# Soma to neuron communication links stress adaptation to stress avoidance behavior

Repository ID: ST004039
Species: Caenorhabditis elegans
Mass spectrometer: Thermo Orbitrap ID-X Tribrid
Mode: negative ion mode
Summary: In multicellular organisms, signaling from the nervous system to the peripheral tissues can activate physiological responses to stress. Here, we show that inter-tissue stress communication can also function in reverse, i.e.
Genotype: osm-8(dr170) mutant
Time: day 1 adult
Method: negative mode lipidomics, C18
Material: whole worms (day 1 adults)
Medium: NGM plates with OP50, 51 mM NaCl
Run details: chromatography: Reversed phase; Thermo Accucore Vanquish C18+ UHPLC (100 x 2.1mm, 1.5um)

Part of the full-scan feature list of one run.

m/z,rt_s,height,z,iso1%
450.197,334,3.5e4,-,-
513.270,334,3.3e4,-,-
353.306,335,4.2e4,-,-
429.285,335,3.9e4,-,-
395.316,335,3.2e4,-,-
529.264,337,4.5e4,-,-
814.523,337,3.9e4,-,-
816.538,337,3.3e4,-,-
284.122,337,3.2e4,-,-
528.229,338,3.4e4,-,-
509.170,340,2.1e5,1,28
577.233,340,1.5e5,1,36
313.078,340,1.3e5,-,-
369.301,340,1.2e5,-,-
570.192,340,4.8e4,-,-
355.321,341,7.0e4,-,-
477.197,341,3.7e4,-,-
283.254,343,1.1e5,-,-
395.353,343,5.6e4,-,-
437.239,343,4.8e4,-,-
832.512,343,4.6e4,-,-
527.395,343,3.3e4,-,-
433.171,343,3.3e4,-,-
522.356,344,2.0e5,-,-
842.554,344,7.6e4,1,56
451.415,344,4.2e4,-,-
459.296,346,4.4e4,-,-
321.192,346,3.2e4,-,-
485.275,347,4.6e4,-,-
349.186,347,4.4e4,-,-
577.286,347,4.0e4,-,-
302.132,347,3.3e4,-,-
512.244,347,3.2e4,-,-
459.270,349,6.2e4,-,-
862.579,349,5.5e4,-,-
376.169,349,4.4e4,-,-
392.156,349,4.1e4,-,-
359.244,349,3.8e4,-,-
886.580,350,1.1e5,1,41
758.497,350,8.7e4,-,-
